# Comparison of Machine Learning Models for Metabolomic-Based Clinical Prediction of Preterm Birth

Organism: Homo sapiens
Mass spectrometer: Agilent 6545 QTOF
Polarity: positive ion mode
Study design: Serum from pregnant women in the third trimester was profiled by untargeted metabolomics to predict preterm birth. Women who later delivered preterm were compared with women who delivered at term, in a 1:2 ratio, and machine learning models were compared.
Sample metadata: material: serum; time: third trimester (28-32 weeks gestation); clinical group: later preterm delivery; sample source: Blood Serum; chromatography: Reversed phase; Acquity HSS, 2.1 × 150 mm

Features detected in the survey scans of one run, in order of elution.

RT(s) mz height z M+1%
685 203.971 5.8e2 - -
685 361.176 2.1e3 1 23
686 313.213 6.7e2 - -
686 533.347 1.9e3 - -
686 649.448 8.5e2 - -
687 327.228 3.1e3 1 17
687 605.422 1.2e3 - -
687 628.407 1.1e3 - -
687 350.304 6.6e2 - -
688 479.260 2.0e3 1 22
689 853.583 6.0e2 - -
689 321.239 1.5e3 - -
689 561.396 1.2e3 1 42
690 201.976 1.2e3 - -
690 99.969 6.5e2 - -
690 325.213 1.4e3 1 24
690 303.231 7.6e2 - -
690 628.908 7.3e2 - -
692 517.369 1.1e3 1 31
692 233.190 9.8e2 - -
693 530.869 6.7e2 2 64
693 533.848 1.0e3 - -
694 438.286 9.8e2 2 52
694 473.343 9.3e2 - -
694 429.317 8.2e2 - -
696 606.394 1.3e3 2 62
697 512.502 1.7e3 1 32
697 508.855 6.5e2 - -
698 511.334 2.0e3 1 18
699 511.835 8.3e2 - -
700 416.274 5.8e2 - -
703 493.276 7.4e2 - -
704 584.882 8.0e2 - -
705 297.239 2.1e3 1 18
705 584.381 1.2e3 - -
705 341.265 7.5e2 - -
706 489.822 6.1e2 - -
706 111.117 6.4e2 - -
707 199.169 7.4e2 - -
707 332.278 6.8e2 - -
707 489.320 1.2e3 - -
709 496.328 9.3e2 2 59
709 359.151 5.9e2 - -
713 105.953 1.0e3 - -
713 657.428 5.4e2 - -
713 562.368 1.0e3 2 65
714 118.123 8.0e2 - -
715 335.150 2.4e3 1 17
715 279.231 7.0e2 - -
716 124.087 1.1e3 - -
717 467.307 6.9e2 - -
717 466.533 1.2e3 - -
718 663.464 7.0e2 - -
719 355.281 9.6e2 - -
719 311.255 2.1e3 - -
720 619.437 8.7e2 - -
720 350.304 8.0e2 - -
721 305.246 7.3e2 - -
721 347.194 6.2e2 - -
721 509.380 1.2e3 1 33
722 540.534 3.0e3 1 31
722 460.362 2.7e3 1 23
722 327.228 2.5e3 - -
722 158.964 1.4e3 - -
722 511.336 5.2e2 - -
722 226.951 2.3e3 - -
722 90.976 1.6e3 - -
722 489.353 1.6e3 1 26
722 326.161 1.1e3 - -
722 527.255 7.9e2 - -
722 531.364 7.9e2 - -
722 487.339 7.0e2 - -
722 432.331 6.1e2 - -
722 285.135 5.7e2 - -
722 491.369 5.2e2 - -
722 415.304 5.2e2 - -
722 140.068 8.7e2 - -
722 421.109 7.8e2 - -
722 533.380 6.0e2 - -
722 489.097 5.4e2 - -
723 537.339 1.5e3 1 30
723 575.411 1.1e3 1 37
724 507.292 1.2e3 1 29
724 485.111 1.2e3 1 44
724 531.384 1.1e3 - -
725 540.354 6.9e2 - -
726 487.358 1.0e3 1 26
726 111.020 8.8e2 - -
727 443.333 9.3e2 - -
728 399.307 5.3e2 - -
730 146.981 3.7e3 - -
730 103.955 2.4e3 - -
732 373.210 3.0e3 1 22
732 329.246 2.9e3 1 21
732 441.202 2.1e3 - -
732 518.342 6.6e2 - -
734 314.268 2.5e3 1 16
735 311.150 1.5e3 - -
735 352.177 3.7e3 1 18
737 525.349 7.2e2 2 61
737 115.964 7.9e2 - -
738 520.580 7.9e2 - -
738 85.941 7.3e2 - -
739 98.962 3.2e3 - -
739 100.957 1.2e3 - -
740 123.092 1.3e3 - -
740 809.501 9.0e2 1 37
741 429.153 1.3e3 - -
741 451.301 6.5e2 - -
741 349.210 2.0e3 1 20
741 417.198 9.8e2 - -
742 140.068 1.4e3 - -
742 365.160 8.1e2 - -
743 535.395 8.8e2 1 34
743 508.580 8.2e2 1 41
745 381.203 1.3e3 - -
745 101.964 5.7e2 - -
745 383.200 5.6e2 - -
746 186.981 2.2e3 - -
746 637.304 1.2e3 1 29
746 145.955 1.1e3 - -
746 139.987 1.1e3 - -
746 143.959 3.3e3 - -
746 99.969 1.5e3 - -
746 140.995 1.3e3 - -
747 114.956 6.2e2 - -
747 568.565 8.1e2 1 44
747 654.330 6.2e2 - -
748 451.302 8.1e2 - -
748 341.159 7.6e2 - -
749 140.069 1.7e3 - -
749 489.354 2.3e3 1 26
749 559.395 1.5e3 1 30
749 405.153 1.5e3 - -
749 513.353 1.4e3 1 29
749 561.410 9.3e2 1 42
749 511.336 8.2e2 - -
749 343.221 5.9e2 - -
749 473.141 5.5e2 - -
749 507.364 5.4e2 - -
749 461.322 5.2e2 - -
749 463.338 2.7e3 1 24
749 557.378 2.0e3 1 31
749 226.952 1.8e3 - -
749 303.154 1.5e3 - -
749 90.976 1.5e3 - -
749 485.320 1.2e3 1 28
749 325.211 1.1e3 - -
749 393.198 9.9e2 - -
749 353.265 8.5e2 - -
749 515.368 6.1e2 - -
750 281.247 1.0e3 - -
750 707.374 8.2e2 1 35
750 407.149 5.6e2 - -
750 491.369 5.3e2 - -
750 531.362 2.0e3 1 23
750 553.344 6.9e2 - -
751 487.338 1.9e3 1 29
753 381.203 6.9e2 - -
753 69.993 8.2e2 - -
754 477.354 7.6e2 - -
755 139.988 9.8e2 - -
755 100.957 9.8e2 - -
755 376.317 5.6e2 - -
756 548.611 6.3e2 - -
756 245.880 5.6e2 - -
757 350.212 1.0e3 - -
757 143.959 2.8e3 - -
758 284.910 6.5e2 - -
758 126.967 5.3e2 - -
759 243.884 1.0e3 - -
761 387.181 6.1e2 - -
761 536.611 7.7e2 - -
762 460.268 1.2e3 1 30
764 307.262 5.9e2 - -
766 558.398 7.0e2 - -
766 535.323 8.6e2 - -
767 408.307 5.7e2 - -
773 514.445 1.1e3 1 29
773 469.387 1.8e3 1 27
774 521.418 8.0e2 - -
776 584.486 5.8e2 - -
777 583.393 3.1e3 1 29
777 513.351 2.5e3 1 24
777 537.411 2.3e3 1 25
777 605.375 7.4e2 - -
777 535.333 6.0e2 - -
778 90.976 2.5e3 - -
778 489.353 1.5e3 1 31
778 559.393 1.3e3 1 33
778 511.336 8.7e2 - -
778 541.384 8.0e2 1 34
778 586.502 1.5e3 1 35
778 493.325 9.7e2 1 38
778 226.952 3.8e3 - -
778 607.391 3.6e3 1 25
778 243.941 1.6e3 - -
778 140.068 1.2e3 - -
778 543.400 5.9e2 - -
778 675.377 5.5e2 - -
779 449.140 6.2e2 - -
779 515.369 2.1e3 1 31
779 158.964 2.0e3 - -
779 613.442 6.4e2 - -
779 437.192 1.3e3 - -
779 107.966 1.3e3 - -
779 537.351 7.6e2 - -
779 539.367 5.3e2 - -
781 395.219 3.1e3 1 19
782 407.331 6.3e2 - -
783 514.445 8.4e2 - -
784 98.962 1.2e3 - -
784 140.995 6.1e2 - -
784 184.986 2.6e3 - -
784 143.959 1.6e3 - -
784 186.981 1.1e3 - -
784 145.955 6.8e2 - -
784 90.507 5.6e2 - -
784 429.404 5.3e2 - -
784 460.268 9.7e2 - -
784 99.969 7.1e2 - -
786 406.328 2.7e3 - -
787 513.351 3.4e3 1 28
787 90.976 1.4e3 - -
787 617.473 9.1e2 1 33
787 489.354 8.0e2 - -
787 493.324 6.5e2 - -
787 140.068 1.3e3 - -
787 557.378 1.1e3 1 35
787 615.457 9.4e2 1 37
787 535.396 2.7e3 1 25
787 589.443 7.9e2 1 31
787 535.333 7.1e2 - -
788 607.391 2.3e3 1 33
788 463.374 6.3e2 - -
789 407.169 7.0e2 - -
790 380.208 3.9e3 1 19
790 339.181 1.4e3 - -
791 517.384 5.6e2 - -
822 365.135 1.4e3 - -
830 105.953 1.1e3 - -
844 519.401 1.8e3 - -
844 460.268 9.7e2 1 29
844 341.197 5.4e2 - -
845 617.474 1.2e3 1 39
845 542.476 1.0e3 - -
845 382.224 6.6e2 - -
845 520.404 5.5e2 - -
848 494.564 5.4e2 - -
853 523.599 5.2e2 - -
862 103.955 2.3e3 - -
865 413.265 5.6e2 - -
866 269.208 5.2e2 - -
867 146.981 3.8e3 - -
868 393.296 8.4e2 - -
872 629.233 7.5e2 - -
873 299.139 1.0e3 - -
873 284.115 6.4e2 - -
873 607.251 5.2e2 - -
874 641.188 5.7e2 - -
874 584.261 1.0e3 - -
877 124.087 1.0e3 - -
880 339.344 7.3e2 - -
881 338.340 3.5e3 - -
883 118.086 5.4e2 - -
883 71.990 6.7e2 - -
883 187.983 7.2e2 - -
884 245.879 2.0e3 - -
884 117.959 1.3e3 - -
884 57.934 9.4e2 - -
884 102.954 7.6e2 - -
884 202.978 6.6e2 - -
884 144.962 5.2e2 - -
884 188.978 9.9e2 - -
884 101.964 1.9e3 - -
885 85.941 3.3e3 - -
885 113.947 6.9e2 - -
885 79.996 5.7e2 - -
885 92.503 1.6e3 - -
885 142.991 1.5e3 - -
885 87.936 1.2e3 - -
885 138.980 1.1e3 - -
885 78.999 1.0e3 - -
885 71.492 5.3e2 - -
885 284.910 3.8e3 1 16
885 124.964 2.5e3 - -
885 91.008 2.2e3 - -
885 84.946 1.5e3 - -
885 111.020 1.4e3 - -
885 205.968 7.4e2 - -
885 147.952 5.4e2 - -
886 126.967 2.6e3 - -
886 141.983 1.6e3 - -
886 92.006 1.2e3 - -
886 75.945 7.5e2 - -
886 70.495 6.1e2 - -
886 93.503 5.6e2 - -
886 165.991 5.2e2 - -
886 115.964 3.3e3 - -
886 116.952 1.8e3 - -
886 162.945 1.3e3 - -
886 160.949 4.1e3 - -
887 128.963 1.0e3 - -
887 125.972 7.0e2 - -
887 112.018 7.1e2 - -
887 100.076 9.3e2 - -
887 163.075 5.2e2 - -
889 317.268 7.8e2 - -
889 281.247 1.8e3 1 19
894 614.533 5.9e2 - -
895 653.427 1.8e3 1 34
895 619.489 1.4e3 1 35
900 141.958 5.4e2 - -
903 441.296 6.3e2 - -
946 118.123 7.2e2 - -
1074 143.033 6.0e2 - -
